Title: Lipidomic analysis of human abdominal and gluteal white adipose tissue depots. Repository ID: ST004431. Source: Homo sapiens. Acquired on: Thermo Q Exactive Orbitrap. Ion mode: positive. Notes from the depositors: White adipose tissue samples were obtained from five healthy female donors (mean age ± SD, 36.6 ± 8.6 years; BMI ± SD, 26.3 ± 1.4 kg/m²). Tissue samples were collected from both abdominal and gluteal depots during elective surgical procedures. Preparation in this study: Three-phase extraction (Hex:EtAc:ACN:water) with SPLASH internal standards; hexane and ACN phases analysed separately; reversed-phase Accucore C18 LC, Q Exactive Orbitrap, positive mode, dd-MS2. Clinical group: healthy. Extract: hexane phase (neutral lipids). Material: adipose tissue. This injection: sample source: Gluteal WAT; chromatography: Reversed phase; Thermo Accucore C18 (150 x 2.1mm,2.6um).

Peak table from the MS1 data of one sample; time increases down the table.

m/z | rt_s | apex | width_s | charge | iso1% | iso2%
796.7396 | 987 | 1.2e5 | 348 | - | - | -
853.7665 | 989 | 2.1e5 | 22 | - | - | -
624.8489 | 989 | 1.9e5 | 324 | - | - | -
830.6889 | 989 | 1.6e5 | 67 | - | - | -
819.7156 | 989 | 1.4e5 | 22 | - | - | -
265.2164 | 989 | 1.3e5 | 30 | - | - | -
490.8704 | 989 | 1.2e5 | 43 | - | - | -
523.4731 | 992 | 3.2e5 | 27 | - | - | -
852.5969 | 992 | 1.7e5 | 27 | - | - | -
857.7140 | 992 | 1.6e5 | 62 | - | - | -
859.6229 | 995 | 1.8e5 | 24 | - | - | -
656.6327 | 997 | 7.1e5 | 14 | 1 | 46 | -
762.7344 | 997 | 3.7e5 | 35 | 1 | 53 | -
593.4435 | 997 | 1.6e5 | 19 | - | - | -
832.7030 | 1000 | 6.7e5 | 32 | 1 | 47 | -
369.1259 | 1000 | 5.2e5 | 402 | - | - | -
844.7345 | 1000 | 4.4e5 | 19 | - | - | -
855.7044 | 1000 | 4.1e5 | 46 | - | - | -
887.6372 | 1000 | 2.6e5 | 19 | - | - | -
829.7154 | 1000 | 2.2e5 | 11 | - | - | -
837.6613 | 1000 | 2.1e5 | 14 | - | - | -
708.5136 | 1000 | 1.6e5 | 32 | - | - | -
527.4351 | 1000 | 1.4e5 | 24 | - | - | -
817.6332 | 1003 | 1.4e6 | 16 | 1 | 54 | -
890.7256 | 1003 | 8.6e5 | 24 | 1 | 62 | -
869.6638 | 1003 | 7.3e5 | 22 | 1 | 64 | -
907.7370 | 1003 | 4.3e5 | 24 | 1 | 60 | -
833.6069 | 1003 | 3.6e5 | 14 | 1 | 66 | -
918.7432 | 1003 | 2.5e5 | 27 | - | - | -
885.6404 | 1003 | 2.5e5 | 22 | - | - | -
922.7001 | 1003 | 2.1e5 | 27 | - | - | -
252.1890 | 1003 | 1.3e5 | 19 | - | - | -
881.7209 | 1005 | 6.5e5 | 48 | - | - | -
902.7811 | 1005 | 6.4e5 | 22 | 1 | 54 | -
895.6811 | 1005 | 3.5e5 | 22 | 1 | 67 | -
488.8738 | 1005 | 3.4e5 | 389 | - | - | -
634.8778 | 1005 | 2.4e5 | 322 | - | - | -
267.1722 | 1005 | 1.5e5 | 35 | - | - | -
354.8948 | 1005 | 1.3e5 | 33 | - | - | -
327.0787 | 1008 | 8.3e5 | 405 | - | - | -
745.5755 | 1008 | 8.0e5 | 22 | 1 | 48 | -
362.9270 | 1008 | 7.9e5 | 397 | - | - | -
719.5596 | 1008 | 3.3e5 | 16 | 1 | 51 | -
294.9396 | 1008 | 3.1e5 | 396 | - | - | -
565.6037 | 1008 | 2.7e5 | 11 | - | - | -
540.4701 | 1008 | 2.7e5 | 30 | - | - | -
573.8509 | 1008 | 1.5e5 | 40 | - | - | -
312.2536 | 1008 | 1.4e5 | 24 | - | - | -
344.2284 | 1008 | 1.3e5 | 30 | - | - | -
430.9149 | 1011 | 9.4e5 | 397 | - | - | -
313.1441 | 1011 | 8.5e5 | 399 | 1 | 23 | -
327.0088 | 1011 | 7.7e5 | 407 | - | - | -
797.6074 | 1011 | 7.0e5 | 27 | 1 | 54 | -
566.8902 | 1011 | 3.9e5 | 330 | - | - | -
423.1998 | 1011 | 3.6e5 | 223 | - | - | -
369.8881 | 1011 | 1.8e5 | 32 | - | - | -
422.8823 | 1011 | 1.6e5 | 27 | - | - | -
702.8646 | 1011 | 1.6e5 | 38 | - | - | -
566.5709 | 1011 | 1.3e5 | 24 | - | - | -
298.3472 | 1011 | 1.2e5 | 11 | - | - | -
650.6458 | 1014 | 7.1e5 | 11 | 1 | 42 | -
732.6174 | 1014 | 6.8e5 | 14 | 1 | 45 | -
498.9027 | 1014 | 5.2e5 | 402 | - | - | -
737.5756 | 1014 | 4.7e5 | 11 | - | - | -
672.6279 | 1014 | 4.3e5 | 11 | - | - | -
425.1355 | 1014 | 2.4e5 | 394 | - | - | -
840.7717 | 1014 | 1.9e5 | 19 | - | - | -
251.0007 | 1014 | 1.5e5 | 258 | - | - | -
771.5914 | 1016 | 8.9e5 | 30 | 1 | 50 | 17
283.1755 | 1016 | 1.2e5 | 16 | - | - | -
940.7977 | 1019 | 4.3e5 | 64 | 1 | 58 | -
945.7526 | 1019 | 3.1e5 | 51 | 1 | 67 | -
331.0028 | 1019 | 2.6e5 | 338 | - | - | -
913.6679 | 1022 | 9.2e5 | 14 | 1 | 66 | -
913.7225 | 1022 | 5.5e5 | 32 | 1 | 49 | -
885.6949 | 1022 | 4.8e5 | 22 | 1 | 70 | -
921.6961 | 1022 | 3.5e5 | 27 | - | - | -
556.8613 | 1022 | 2.7e5 | 314 | - | - | -
830.6877 | 1022 | 2.2e5 | 19 | - | - | -
280.1631 | 1022 | 1.6e5 | 397 | - | - | -
410.8568 | 1022 | 1.4e5 | 33 | - | - | -
648.4637 | 1022 | 1.2e5 | 22 | - | - | -
887.6537 | 1024 | 1.0e6 | 27 | 1 | 60 | -
833.6651 | 1024 | 8.9e5 | 16 | 1 | 55 | -
876.7656 | 1024 | 8.7e5 | 59 | 1 | 56 | -
916.7412 | 1024 | 7.8e5 | 35 | 1 | 58 | -
823.6238 | 1024 | 3.9e5 | 32 | 1 | 51 | -
857.7617 | 1024 | 2.8e5 | 19 | - | - | -
900.7644 | 1024 | 2.2e5 | 19 | - | - | -
947.8458 | 1024 | 1.8e5 | 22 | - | - | -
849.6365 | 1024 | 1.8e5 | 11 | - | - | -
883.7760 | 1024 | 1.8e5 | 29 | - | - | -
759.2243 | 1024 | 1.8e5 | 40 | - | - | -
256.2639 | 1024 | 1.3e5 | 27 | - | - | -
329.0058 | 1027 | 7.3e5 | 402 | - | - | -
947.7111 | 1027 | 3.0e5 | 11 | - | - | -
583.8803 | 1027 | 1.9e5 | 51 | - | - | -
578.5235 | 1027 | 1.7e5 | 14 | - | - | -
277.2169 | 1027 | 1.6e5 | 386 | - | - | -
909.7944 | 1027 | 1.4e5 | 11 | - | - | -
